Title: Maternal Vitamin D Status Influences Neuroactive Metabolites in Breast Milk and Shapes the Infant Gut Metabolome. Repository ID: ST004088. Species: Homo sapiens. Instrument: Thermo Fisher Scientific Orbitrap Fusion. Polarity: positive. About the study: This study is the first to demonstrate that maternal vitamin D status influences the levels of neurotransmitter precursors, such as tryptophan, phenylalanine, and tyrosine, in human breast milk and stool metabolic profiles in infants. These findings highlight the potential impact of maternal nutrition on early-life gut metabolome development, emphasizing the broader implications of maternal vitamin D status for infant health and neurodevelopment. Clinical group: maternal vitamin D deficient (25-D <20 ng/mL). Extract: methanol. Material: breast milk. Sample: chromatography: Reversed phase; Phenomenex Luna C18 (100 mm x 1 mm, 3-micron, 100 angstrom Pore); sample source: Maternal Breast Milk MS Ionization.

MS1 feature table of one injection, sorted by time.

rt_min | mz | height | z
22.20 | 278.1918 | 1.2e4 | -
22.22 | 234.1852 | 2.0e4 | -
22.22 | 204.9668 | 2.0e4 | -
22.22 | 504.3079 | 1.8e4 | -
22.23 | 253.2162 | 1.2e4 | -
22.23 | 520.3320 | 1.2e4 | -
22.26 | 371.3006 | 9.3e4 | 1
22.26 | 371.3482 | 1.3e4 | -
22.26 | 371.4026 | 1.3e4 | -
22.27 | 427.3609 | 1.7e4 | -
22.27 | 187.9596 | 1.4e4 | -
22.28 | 315.1953 | 2.4e4 | -
22.29 | 371.3406 | 2.3e4 | -
22.31 | 371.3647 | 2.2e4 | -
22.31 | 153.9934 | 2.1e4 | -
22.31 | 371.2641 | 1.8e4 | -
22.32 | 251.2005 | 5.1e4 | 1
22.33 | 371.2514 | 1.1e4 | -
22.34 | 270.2144 | 1.2e4 | -
22.36 | 184.0015 | 2.6e4 | -
22.36 | 371.3688 | 1.8e4 | -
22.38 | 371.3007 | 7.3e4 | -
22.38 | 269.2111 | 5.5e4 | -
22.38 | 371.3521 | 1.4e4 | -
22.38 | 293.2110 | 7.8e4 | 1
22.38 | 167.0339 | 4.6e4 | -
22.41 | 219.1743 | 2.5e4 | -
22.42 | 275.2005 | 2.1e4 | -
22.42 | 524.3731 | 1.1e4 | -
22.43 | 143.9809 | 2.0e4 | -
22.44 | 150.0267 | 1.2e4 | -
22.46 | 371.3005 | 8.3e4 | 1
22.48 | 112.5197 | 1.2e4 | -
22.49 | 339.3451 | 4.6e4 | -
22.49 | 371.3404 | 2.4e4 | -
22.52 | 511.2238 | 2.1e4 | 1
22.52 | 371.2500 | 1.1e4 | -
22.53 | 368.4249 | 1.1e4 | -
22.54 | 371.2269 | 1.8e4 | -
22.54 | 394.2838 | 1.4e4 | 2
22.55 | 184.1121 | 2.5e4 | -
22.55 | 403.7714 | 1.7e4 | -
22.55 | 440.2884 | 1.7e4 | 2
22.55 | 404.2681 | 1.6e4 | 2
22.55 | 455.2957 | 1.3e4 | -
22.55 | 424.7813 | 1.1e4 | -
22.56 | 303.1815 | 6.5e4 | 2
22.56 | 208.0986 | 5.2e4 | -
22.56 | 304.1793 | 2.7e4 | -
22.56 | 351.2285 | 2.2e4 | -
22.56 | 540.3769 | 2.2e4 | 2
22.56 | 377.1464 | 2.2e4 | -
22.56 | 294.1951 | 2.1e4 | 2
22.56 | 206.1007 | 2.0e4 | -
22.56 | 191.9963 | 1.8e4 | -
22.56 | 302.1812 | 1.7e4 | -
22.56 | 371.3487 | 1.3e4 | -
22.56 | 198.1145 | 1.3e4 | -
22.56 | 227.6142 | 1.2e4 | -
22.56 | 201.1849 | 1.2e4 | -
22.57 | 369.1597 | 8.7e4 | 1
22.57 | 275.2216 | 5.2e4 | 1
22.57 | 602.3465 | 2.6e4 | 1
22.57 | 424.2850 | 1.3e4 | -
22.58 | 257.2111 | 9.7e4 | 1
22.58 | 454.2923 | 5.3e4 | -
22.58 | 190.0009 | 4.3e4 | -
22.58 | 374.1383 | 2.4e4 | -
22.58 | 367.1182 | 2.2e4 | -
22.58 | 372.3036 | 1.8e4 | -
22.58 | 402.2698 | 1.7e4 | -
22.58 | 528.3077 | 1.5e4 | -
22.59 | 403.2703 | 4.0e4 | -
22.59 | 183.1743 | 3.0e4 | -
22.60 | 177.6012 | 2.6e4 | -
22.60 | 423.7836 | 2.5e4 | -
22.61 | 188.0005 | 1.7e4 | -
22.63 | 496.3391 | 6.4e4 | 1
22.63 | 371.3007 | 9.5e4 | 1
22.64 | 371.2638 | 1.9e4 | -
22.65 | 221.1172 | 2.4e4 | -
22.66 | 233.1536 | 8.2e4 | 1
22.66 | 215.1430 | 1.5e4 | -
22.66 | 112.5196 | 1.2e4 | -
22.67 | 277.1797 | 1.9e4 | -
22.68 | 295.2267 | 2.3e4 | -
22.70 | 371.4002 | 1.5e4 | -
22.72 | 321.2423 | 1.3e4 | -
22.73 | 287.2005 | 1.2e4 | -
22.74 | 255.6495 | 1.6e4 | -
22.75 | 404.9546 | 1.5e4 | -
22.75 | 371.2665 | 1.8e4 | -
22.75 | 112.5195 | 1.2e4 | -
22.76 | 327.0780 | 3.5e4 | -
22.77 | 402.9551 | 1.5e4 | -
22.78 | 371.3006 | 8.3e4 | -
22.79 | 371.3349 | 4.4e4 | -
22.80 | 165.9829 | 2.8e4 | -
22.81 | 543.2850 | 4.0e4 | 1
22.82 | 212.0528 | 5.2e4 | -
